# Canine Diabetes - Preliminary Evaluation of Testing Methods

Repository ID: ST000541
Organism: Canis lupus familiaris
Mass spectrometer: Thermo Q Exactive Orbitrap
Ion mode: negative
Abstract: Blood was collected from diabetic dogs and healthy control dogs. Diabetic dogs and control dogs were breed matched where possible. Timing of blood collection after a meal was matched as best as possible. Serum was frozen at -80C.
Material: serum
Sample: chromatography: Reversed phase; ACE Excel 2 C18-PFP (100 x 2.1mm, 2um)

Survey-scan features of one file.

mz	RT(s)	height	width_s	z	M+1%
146.9661	543	7.1e4	29	-	-
302.1432	543	3.9e4	3	-	-
176.0716	544	4.5e5	3	1	10
129.9758	544	1.2e5	47	-	-
157.0871	544	5.6e4	4	-	-
244.0590	544	5.4e4	3	-	-
345.1556	544	1.8e5	4	-	-
224.0928	544	1.4e5	4	-	-
199.0976	544	9.9e4	5	-	-
210.0771	544	8.1e4	4	-	-
167.0714	544	3.0e4	5	-	-
145.0871	545	2.9e5	5	1	8
248.9605	545	2.6e5	47	1	7
246.0077	545	1.9e5	5	1	9
385.1504	545	1.5e5	4	-	-
453.1770	545	4.1e4	4	-	-
389.1455	546	9.1e4	5	1	20
213.0748	546	2.9e4	5	-	-
196.9915	547	6.6e4	5	-	-
325.0928	548	9.4e4	3	-	-
186.1135	548	7.2e4	3	-	-
197.0220	548	5.1e4	48	-	-
305.1604	548	3.0e4	4	-	-
226.9660	548	2.8e4	53	-	-
174.0560	549	9.8e4	3	-	-
234.0963	549	7.2e4	3	-	-
149.0243	549	6.4e4	19	-	-
463.2552	549	2.9e4	7	-	-
219.1138	550	3.0e5	4	-	-
333.1554	550	2.8e5	4	-	-
334.1330	550	1.7e5	4	1	9
212.0023	550	4.2e4	4	-	-
191.0748	550	2.9e4	4	-	-
181.0542	550	2.8e4	4	-	-
164.0354	551	3.7e5	4	1	10
362.0881	551	3.5e5	4	-	-
241.1081	551	8.6e4	4	-	-
193.0352	551	7.2e4	4	-	-
90.9802	551	3.2e4	26	-	-
387.1660	552	2.9e5	4	1	17
319.1298	552	1.2e5	4	-	-
397.1135	552	5.0e4	5	-	-
658.3260	552	4.6e4	3	-	-
160.9762	552	3.1e4	53	-	-
308.0210	552	3.3e5	5	1	14
200.1291	552	2.5e5	3	-	-
243.1236	552	1.7e5	4	1	11
159.1026	552	1.1e5	6	-	-
514.2843	552	9.9e4	5	1	31
297.9921	552	6.7e4	5	-	-
369.9913	552	5.4e4	4	-	-
376.0082	552	4.3e4	3	-	-
252.1365	552	3.6e4	3	-	-
253.1444	552	3.6e4	2	-	-
79.9565	552	2.8e4	3	-	-
135.9710	553	1.5e5	73	-	-
271.0499	553	1.4e5	3	-	-
92.0250	553	1.1e5	20	-	-
93.0075	553	8.4e4	299	-	-
277.0668	553	7.7e4	3	-	-
211.0071	553	6.6e4	5	-	-
220.0615	553	6.5e4	3	-	-
339.0371	553	4.6e4	3	-	-
223.0741	553	3.5e4	3	-	-
272.0539	554	3.7e5	3	-	-
218.9789	554	2.4e5	4	1	10
347.1242	554	7.8e4	3	-	-
334.0245	554	7.0e4	3	-	-
340.0411	554	4.6e4	3	-	-
377.1451	554	4.4e4	3	-	-
512.2685	554	3.1e4	4	-	-
186.1135	555	5.4e4	3	-	-
344.6543	555	3.4e4	9	-	-
176.9605	556	6.8e4	224	-	-
541.2652	557	9.2e4	5	-	-
213.0745	557	4.4e4	4	-	-
144.0667	557	3.5e4	7	-	-
171.1028	557	3.2e4	7	-	-
232.9946	558	3.5e5	4	1	10
179.0349	558	4.1e4	4	-	-
135.0449	558	3.3e4	7	-	-
201.0225	559	9.0e4	6	1	9
660.3420	559	7.2e4	3	-	-
126.9954	559	2.9e4	4	-	-
178.9490	559	1.1e5	141	-	-
79.9549	559	8.7e4	8	-	-
177.0591	559	8.1e4	3	-	-
259.1186	559	7.7e4	3	-	-
225.0764	559	3.3e4	2	-	-
248.9895	560	1.4e5	5	-	-
143.0714	560	3.9e4	15	-	-
336.1482	560	3.4e4	3	-	-
286.0728	561	2.4e5	3	-	-
179.0716	561	1.3e5	4	-	-
89.0425	561	9.2e4	3	-	-
286.9762	561	4.6e4	6	-	-
324.9527	561	2.9e4	6	-	-
334.9817	562	3.7e5	6	1	12
243.1239	562	9.1e4	7	-	-
134.0366	562	6.1e4	6	-	-
364.9919	562	4.7e4	6	-	-
464.9400	562	4.2e4	7	-	-
312.9874	562	3.8e4	5	-	-
320.9326	562	3.6e4	6	-	-
273.1701	562	3.1e4	3	-	-
172.8304	562	3.0e4	7	-	-
79.9565	563	3.9e5	6	-	-
297.0046	563	3.2e5	6	1	14
451.0141	563	3.1e5	4	1	20
164.8360	563	2.2e5	3	-	-
278.9632	563	2.0e5	3	-	-
396.9518	563	1.9e5	6	1	13
399.0214	563	1.7e5	4	1	22
199.3004	563	1.6e5	5	-	-
444.0800	563	1.2e5	3	-	-
149.0600	563	1.2e5	5	-	-
344.9373	563	1.1e5	6	-	-
482.9734	563	1.0e5	4	-	-
358.9755	563	9.5e4	6	-	-
318.9359	563	8.5e4	6	-	-
200.0924	563	8.2e4	4	-	-
198.7088	563	7.1e4	6	-	-
411.0729	563	7.0e4	5	-	-
158.8472	563	6.4e4	3	-	-
488.9905	563	5.4e4	4	-	-
170.8336	563	4.4e4	3	-	-
429.0311	563	4.3e4	3	-	-
386.9237	563	3.5e4	6	-	-
426.9626	563	3.3e4	3	-	-
550.9615	563	3.2e4	3	-	-
446.0582	563	3.2e4	4	-	-
168.8362	563	3.2e4	3	-	-
256.9657	563	4.1e5	6	1	9
318.9662	563	3.2e4	4	-	-
514.2842	564	3.2e5	3	1	27
196.0073	564	8.1e4	6	-	-
402.9695	564	4.6e4	6	-	-
229.1448	564	3.5e4	7	-	-
283.9848	565	1.1e5	9	-	-
199.0968	566	1.5e5	9	-	-
200.9868	566	9.6e4	9	-	-
173.0817	566	8.3e4	3	-	-
197.0822	566	7.0e4	3	-	-
217.1076	566	4.3e4	2	-	-
510.2523	566	4.2e4	3	-	-
153.0920	566	3.9e4	4	-	-
215.0929	566	3.3e4	3	-	-
343.0855	567	8.5e4	4	1	16
274.9803	567	3.8e4	4	-	-
244.9826	567	3.3e4	4	-	-
214.1448	567	3.3e5	3	-	-
89.0240	567	2.0e5	248	-	-
257.1393	567	8.6e4	3	-	-
299.0208	567	2.9e4	5	-	-
158.9786	568	1.9e5	141	-	-
228.9942	568	1.3e5	4	-	-
169.0869	568	5.8e4	7	-	-
343.2124	569	2.4e5	6	1	21
227.0925	569	2.1e5	4	1	16
257.1028	569	4.1e4	4	-	-
230.0854	570	1.5e5	4	-	-
245.0485	570	8.0e4	5	-	-
191.0749	570	5.5e4	6	-	-
160.0404	570	4.3e4	4	-	-
417.1581	570	3.4e4	4	-	-
385.1617	571	4.2e5	4	-	-
429.1402	571	3.2e4	5	-	-
403.1609	572	3.0e5	4	1	17
275.9463	572	5.0e4	5	-	-
320.8863	572	4.4e4	120	-	-
269.0102	572	3.6e4	5	-	-
269.1030	572	3.2e4	4	-	-
245.0123	573	1.4e5	5	1	11
245.1393	573	8.7e4	4	-	-
335.0230	573	7.2e4	4	1	17
189.0171	573	3.5e4	4	-	-
300.9021	573	3.4e4	34	-	-
242.9967	574	3.0e4	11	-	-
249.9848	574	2.1e5	5	1	14
243.1237	574	1.1e5	4	-	-
512.2684	574	1.0e5	4	1	30
252.8997	574	6.0e4	5	-	-
250.9017	574	5.7e4	5	-	-
221.0799	574	5.4e4	9	-	-
157.0871	574	4.7e4	5	-	-
225.0768	575	1.0e5	3	-	-
387.1661	575	6.8e4	4	-	-
92.9276	575	5.1e4	12	-	-
227.0020	576	3.4e5	7	1	11
375.1660	576	3.3e4	4	-	-
88.9877	577	4.0e5	4	-	-
109.0407	577	1.7e5	6	1	5
249.0321	577	1.4e5	8	1	14
122.0362	577	9.8e4	6	-	-
107.0362	577	8.9e4	6	-	-
136.0517	577	8.2e4	6	-	-
110.0359	577	7.1e4	6	-	-
125.0357	577	6.0e4	7	-	-
152.0466	577	5.4e4	6	-	-
124.0517	577	5.4e4	6	-	-
107.0250	577	5.4e4	6	-	-
134.0361	577	5.4e4	6	-	-
163.0625	577	5.3e4	6	-	-
113.0355	577	5.1e4	6	-	-
148.0517	577	4.9e4	6	-	-
140.0466	577	4.5e4	6	-	-
155.1079	577	4.5e4	4	-	-
108.0202	577	4.3e4	6	-	-
84.0086	577	3.9e4	11	-	-
127.0514	577	3.6e4	6	-	-
95.0248	577	3.5e4	4	-	-
118.0411	577	3.4e4	6	-	-
156.9755	577	3.4e4	6	-	-
132.0569	577	3.2e4	7	-	-
121.0520	577	3.1e4	6	-	-
343.2125	578	9.9e4	3	1	20
273.1342	578	4.1e4	3	-	-
378.9182	579	4.7e4	35	-	-
129.9758	580	1.3e5	32	-	-
179.0712	580	1.0e5	4	-	-
418.1922	580	4.9e4	6	2	43
121.9442	580	3.1e4	30	-	-
119.9470	581	1.1e5	31	-	-
146.9661	581	7.1e4	30	-	-
215.0323	581	5.7e4	19	-	-
197.0220	581	4.0e4	32	-	-
237.1131	582	1.3e5	4	-	-
167.1295	582	1.1e5	4	-	-
171.1028	582	8.3e4	19	-	-
223.0070	582	7.7e4	6	-	-
227.0903	582	6.6e4	4	-	-
411.2024	582	6.4e4	3	-	-
189.1132	583	7.4e4	17	-	-
257.1394	583	5.5e4	4	-	-
196.0616	583	4.8e4	3	-	-
211.0073	583	3.5e4	6	-	-
130.9657	583	2.8e4	35	-	-
313.0363	584	1.5e5	5	1	15
236.0961	584	5.8e4	6	-	-
244.0407	584	2.8e4	5	-	-
185.0820	585	3.2e4	6	-	-
88.0036	586	1.3e5	71	-	-
98.0245	586	8.8e4	70	-	-
125.0356	586	8.8e4	68	-	-
140.0466	586	8.3e4	15	-	-
95.0248	586	5.5e4	70	-	-
121.0408	586	4.6e4	64	-	-
156.9754	586	4.4e4	36	-	-
234.9836	586	4.3e4	5	-	-
166.0622	586	3.4e4	39	-	-
200.9652	586	3.2e4	31	-	-
138.0310	586	3.1e4	15	-	-
116.0352	587	5.2e4	18	-	-
273.1344	587	4.8e4	3	-	-
199.1338	587	3.5e4	4	-	-
246.9739	587	3.3e4	6	-	-
84.9903	587	3.0e4	32	-	-
243.0331	589	1.2e5	5	-	-
202.1166	589	1.0e5	7	-	-
245.1394	589	5.7e4	3	-	-
238.9316	589	3.9e4	37	-	-
127.0765	589	3.7e4	7	-	-
343.0857	589	7.6e4	5	1	14
303.1449	589	6.9e4	3	-	-
172.9414	589	3.0e4	33	-	-
418.1912	590	3.2e4	4	-	-
223.0951	591	1.1e5	7	-	-
307.0315	591	3.6e4	4	-	-
343.2124	592	1.5e5	7	-	-
247.0102	592	4.9e4	6	-	-
397.1786	593	4.1e5	3	1	22
475.1949	593	1.6e5	3	-	-
214.1448	593	1.3e5	3	-	-
424.1980	593	8.6e4	3	-	-
234.0771	593	4.2e4	3	-	-
297.0492	594	1.2e5	3	-	-
207.0695	594	1.1e5	6	1	16
211.0976	594	7.4e4	3	-	-
151.0400	594	6.4e4	4	-	-
417.1837	594	5.9e4	4	2	56
443.1559	595	4.4e4	4	-	-
235.0950	596	2.3e5	4	-	-
512.2682	596	6.1e4	4	-	-
298.8880	596	3.5e4	6	-	-
321.0438	596	3.0e4	5	-	-
344.2157	596	2.9e4	6	-	-
72.9925	596	2.8e4	86	-	-
92.0066	597	1.9e5	203	-	-
336.6568	597	7.5e4	12	2	33
182.8963	597	3.0e4	139	-	-
209.0369	597	2.7e5	3	-	-
226.0270	597	1.6e5	3	-	-
277.0242	597	1.1e5	3	-	-
199.0975	597	8.9e4	3	-	-
128.9597	597	4.8e4	141	-	-
194.9243	597	3.3e4	32	-	-
140.0430	598	3.3e5	3	-	-
347.1247	598	2.4e5	4	-	-
178.0510	598	1.2e5	3	-	-
582.2714	598	1.2e5	3	-	-
241.1081	598	1.1e5	4	-	-
225.0219	598	6.8e4	6	-	-
290.9942	598	6.6e4	6	-	-
262.0175	598	5.4e4	5	-	-
134.0610	598	4.2e4	5	-	-
129.0305	598	3.2e4	111	-	-
674.3220	598	3.1e4	10	-	-
214.1446	599	3.8e5	3	-	-
271.1548	599	6.7e4	5	-	-
93.0341	599	4.3e4	4	-	-
205.0118	599	3.9e4	5	-	-
155.0462	599	3.4e4	28	-	-
154.0621	599	3.2e4	24	-	-
107.0496	600	3.7e5	3	-	-
326.1246	600	3.2e5	3	-	-
378.0954	600	2.6e5	3	-	-
645.1977	600	2.2e5	3	-	-
365.0962	600	1.6e5	4	-	-
478.0641	600	1.3e5	4	-	-
211.0973	600	1.0e5	6	-	-
406.0656	600	4.9e4	4	-	-
158.8466	600	4.7e4	5	-	-
309.0079	600	3.3e4	6	-	-
109.0407	601	3.6e5	71	1	6
416.0938	601	3.3e5	4	1	21
107.0361	601	3.2e5	19	-	-
222.1132	601	2.8e5	3	-	-
122.0361	601	2.5e5	30	-	-
164.8362	601	2.5e5	3	-	-
228.1601	601	2.5e5	3	-	-
145.0519	601	2.1e5	15	-	-
136.0517	601	1.9e5	63	-	-
152.0466	601	1.4e5	10	-	-
148.0516	601	1.4e5	29	-	-
426.0488	601	1.3e5	4	-	-
130.0411	601	1.3e5	29	-	-
376.1066	601	1.3e5	4	-	-
107.0250	601	1.2e5	56	-	-
239.0017	601	1.2e5	5	-	-
113.0355	601	1.1e5	31	-	-
134.0361	601	1.1e5	71	-	-
111.0200	601	1.0e5	62	-	-
108.0202	601	1.0e5	31	-	-
141.0307	601	9.3e4	8	-	-
132.0568	601	8.5e4	39	-	-
193.0903	601	7.8e4	5	-	-
175.0623	601	7.6e4	28	-	-
149.0467	601	7.5e4	28	-	-
118.0411	601	7.4e4	14	-	-
159.0673	601	7.1e4	13	-	-
157.0517	601	7.0e4	20	-	-
110.0247	601	6.9e4	121	-	-
367.2128	601	6.6e4	3	-	-
137.0357	601	6.6e4	69	-	-
400.0481	601	5.7e4	4	-	-
126.0309	601	5.3e4	41	-	-
123.0202	601	5.2e4	30	-	-
155.0715	601	5.0e4	6	-	-
133.0520	601	4.8e4	111	-	-
484.0824	601	4.7e4	4	-	-
202.0736	601	4.6e4	10	-	-
176.0461	601	4.0e4	6	-	-
170.8332	601	3.9e4	6	-	-
172.0632	601	3.4e4	10	-	-
173.1181	601	4.6e5	3	1	9
239.0919	601	2.6e5	4	-	-
241.0173	601	1.6e5	6	-	-
124.0516	601	1.2e5	90	-	-
127.0513	601	6.0e4	64	-	-
84.0086	601	5.2e4	49	-	-
119.0251	601	4.9e4	104	-	-
147.0677	601	3.1e4	30	-	-
123.0565	602	3.9e4	102	-	-
387.1174	602	3.8e4	4	-	-
232.1011	603	2.5e5	4	-	-
347.2437	603	2.4e5	3	-	-
260.1137	603	4.9e4	5	-	-
97.0405	603	3.3e4	71	-	-
269.1396	603	3.2e4	10	-	-
99.0197	603	3.0e4	68	-	-
164.9272	604	4.3e5	84	-	-
253.0175	604	4.1e5	7	1	13
405.1917	604	2.3e5	3	-	-
395.1628	604	1.7e5	3	-	-
473.1789	604	5.7e4	3	-	-
156.8954	604	2.9e4	50	-	-
276.1273	605	1.1e5	4	-	-
415.1974	605	8.3e4	3	-	-
357.1011	605	8.0e4	6	1	21
154.8986	605	3.4e4	51	-	-
213.1132	606	1.6e5	3	-	-
84.9903	606	2.8e4	83	-	-
257.1394	607	1.2e5	3	1	13
244.9948	607	1.5e5	6	1	11
309.1013	607	6.6e4	6	1	15
201.1133	607	4.5e4	4	-	-
281.0105	607	3.2e4	6	-	-
372.9013	607	2.9e4	51	-	-
143.0353	608	7.3e4	7	-	-
293.1159	608	6.3e4	5	-	-
